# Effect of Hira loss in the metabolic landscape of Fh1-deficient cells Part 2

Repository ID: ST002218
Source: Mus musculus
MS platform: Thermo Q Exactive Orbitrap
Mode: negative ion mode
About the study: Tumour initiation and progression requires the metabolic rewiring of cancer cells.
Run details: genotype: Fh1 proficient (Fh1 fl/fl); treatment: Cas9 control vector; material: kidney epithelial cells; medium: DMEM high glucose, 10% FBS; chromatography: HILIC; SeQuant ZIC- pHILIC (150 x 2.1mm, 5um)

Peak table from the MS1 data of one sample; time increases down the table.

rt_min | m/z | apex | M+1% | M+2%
4.15 | 424.101 | 1.9e5 | - | -
4.15 | 130.101 | 1.7e5 | - | -
4.15 | 364.038 | 1.5e5 | - | -
4.15 | 449.178 | 1.2e5 | - | -
4.15 | 635.189 | 9.4e4 | - | -
4.17 | 213.013 | 8.3e5 | 8 | -
4.17 | 191.031 | 6.9e5 | - | -
4.17 | 130.082 | 4.1e5 | - | -
4.17 | 128.019 | 3.0e5 | - | -
4.17 | 247.094 | 3.0e5 | - | -
4.17 | 575.125 | 1.5e5 | - | -
4.17 | 130.070 | 1.4e5 | - | -
4.19 | 128.050 | 5.4e5 | - | -
4.19 | 130.083 | 4.1e5 | - | -
4.19 | 130.103 | 2.3e5 | - | -
4.21 | 128.027 | 4.2e5 | - | -
4.21 | 491.152 | 1.5e5 | - | -
4.21 | 93.019 | 1.2e5 | - | -
4.21 | 196.073 | 8.8e4 | - | -
4.23 | 73.030 | 5.7e5 | - | -
4.23 | 128.046 | 2.8e5 | - | -
4.23 | 221.150 | 1.3e5 | - | -
4.23 | 103.015 | 1.3e5 | - | -
4.23 | 265.148 | 1.2e5 | - | -
4.23 | 112.999 | 1.0e5 | - | -
4.23 | 137.001 | 9.3e4 | - | -
4.23 | 302.061 | 9.2e4 | - | -
4.25 | 127.996 | 4.3e5 | - | -
4.25 | 158.082 | 2.8e5 | - | -
4.25 | 128.076 | 2.5e5 | - | -
4.25 | 641.173 | 2.3e5 | - | -
4.25 | 701.236 | 1.7e5 | - | -
4.25 | 88.040 | 1.3e5 | - | -
4.25 | 581.110 | 1.3e5 | - | -
4.25 | 244.171 | 1.2e5 | - | -
4.25 | 247.994 | 1.1e5 | - | -
4.27 | 128.029 | 6.4e5 | - | -
4.27 | 128.017 | 3.4e5 | - | -
4.27 | 80.917 | 1.3e5 | - | -
4.27 | 130.068 | 9.9e4 | - | -
4.27 | 200.174 | 9.7e4 | - | -
4.27 | 177.060 | 9.1e4 | - | -
4.30 | 430.085 | 5.1e5 | 22 | -
4.30 | 126.905 | 2.4e5 | - | -
4.30 | 368.108 | 1.8e5 | - | -
4.30 | 130.105 | 1.3e5 | - | -
4.30 | 122.976 | 8.9e4 | - | -
4.32 | 366.167 | 4.1e5 | 23 | -
4.32 | 219.186 | 1.3e5 | - | -
4.32 | 226.012 | 1.0e5 | - | -
4.32 | 460.194 | 9.6e4 | - | -
4.34 | 176.056 | 9.6e5 | - | -
4.34 | 490.148 | 6.3e5 | - | -
4.34 | 140.072 | 4.0e5 | - | -
4.34 | 550.212 | 2.6e5 | - | -
4.34 | 302.001 | 1.9e5 | - | -
4.34 | 295.034 | 1.6e5 | - | -
4.34 | 93.019 | 1.1e5 | - | -
4.34 | 139.023 | 8.6e4 | - | -
4.36 | 128.048 | 5.7e5 | - | -
4.36 | 227.961 | 5.7e5 | - | -
4.36 | 128.025 | 2.5e5 | - | -
4.36 | 533.231 | 2.4e5 | - | -
4.36 | 482.176 | 1.0e5 | - | -
4.38 | 128.062 | 1.1e5 | - | -
4.38 | 71.014 | 1.1e5 | - | -
4.38 | 223.028 | 9.4e4 | - | -
4.38 | 131.010 | 9.0e4 | - | -
4.38 | 109.030 | 8.9e4 | - | -
4.38 | 170.028 | 8.2e4 | - | -
4.40 | 129.032 | 6.9e5 | - | -
4.40 | 87.009 | 6.0e5 | - | -
4.40 | 129.056 | 4.1e5 | - | -
4.40 | 140.986 | 2.0e5 | - | -
4.42 | 127.040 | 1.0e5 | - | -
4.42 | 510.246 | 9.9e4 | - | -
4.42 | 191.129 | 8.7e4 | - | -
4.42 | 534.234 | 8.1e4 | - | -
4.44 | 128.022 | 2.7e5 | - | -
4.44 | 165.077 | 2.1e5 | - | -
4.44 | 294.120 | 1.6e5 | - | -
4.44 | 71.014 | 1.4e5 | - | -
4.44 | 422.219 | 8.2e4 | - | -
4.46 | 150.017 | 5.6e5 | - | -
4.46 | 123.902 | 1.5e5 | - | -
4.46 | 177.092 | 1.3e5 | - | -
4.46 | 160.062 | 1.2e5 | - | -
4.46 | 302.099 | 8.1e4 | - | -
4.48 | 98.025 | 1.0e6 | - | -
4.48 | 148.040 | 8.5e5 | - | -
4.48 | 129.056 | 3.8e5 | - | -
4.48 | 189.088 | 2.4e5 | - | -
4.48 | 82.030 | 1.2e5 | - | -
4.48 | 301.042 | 1.1e5 | - | -
4.51 | 297.071 | 3.2e5 | - | -
4.51 | 106.041 | 2.1e5 | - | -
4.51 | 275.088 | 1.6e5 | - | -
4.51 | 83.025 | 1.3e5 | - | -
4.53 | 154.087 | 2.2e5 | - | -
4.53 | 245.114 | 1.3e5 | - | -
